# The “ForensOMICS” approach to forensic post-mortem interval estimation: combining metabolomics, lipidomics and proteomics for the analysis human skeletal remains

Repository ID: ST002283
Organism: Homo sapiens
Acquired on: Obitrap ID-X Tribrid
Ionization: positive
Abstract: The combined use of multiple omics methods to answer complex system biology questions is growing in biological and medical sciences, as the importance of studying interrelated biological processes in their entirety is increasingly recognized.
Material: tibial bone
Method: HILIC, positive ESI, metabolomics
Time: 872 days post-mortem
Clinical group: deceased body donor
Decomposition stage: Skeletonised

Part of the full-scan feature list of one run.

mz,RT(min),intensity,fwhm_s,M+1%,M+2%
526.4299,2.54,1.1e5,13,-,-
522.9997,2.54,1.1e5,16,-,-
290.2107,2.54,1.0e5,4,-,-
596.5085,2.54,1.0e5,4,-,-
887.6068,2.54,1.0e5,4,-,-
310.2368,2.54,1.0e5,3,-,-
964.7114,2.54,9.8e4,5,-,-
336.2158,2.54,9.8e4,4,-,-
800.5594,2.54,9.8e4,4,-,-
552.4825,2.54,9.7e4,5,-,-
438.3780,2.54,9.6e4,13,-,-
771.0494,2.54,9.0e4,6,-,-
759.5128,2.54,8.5e4,5,-,-
923.6361,2.54,8.1e4,4,-,-
508.4559,2.54,7.8e4,5,-,-
477.3093,2.54,7.7e4,8,-,-
637.1124,2.54,7.5e4,8,-,-
343.1932,2.54,7.1e4,4,-,-
133.0855,2.54,7.1e4,5,-,-
555.3524,2.54,6.5e4,4,-,-
612.5029,2.54,6.5e4,2,-,-
700.5547,2.54,5.4e4,7,-,-
238.1641,2.55,1.3e5,2,-,-
500.2973,2.55,8.7e4,5,-,-
315.2269,2.56,9.2e4,5,-,-
440.3473,2.56,7.8e4,2,-,-
435.2346,2.56,5.6e4,2,-,-
242.1743,2.57,4.0e5,6,13,-
207.1043,2.57,3.0e5,3,-,-
391.2095,2.57,2.2e5,7,-,-
442.2947,2.57,1.3e5,6,-,-
196.1690,2.57,8.9e4,6,-,-
371.2407,2.58,3.2e5,6,-,-
224.1638,2.58,1.3e5,5,-,-
371.2900,2.59,4.7e5,4,-,-
316.2109,2.59,3.5e5,4,-,-
390.2845,2.59,2.7e5,5,-,-
298.2005,2.59,2.0e5,3,-,-
278.2186,2.59,1.3e5,5,-,-
832.6333,2.59,9.7e4,17,-,-
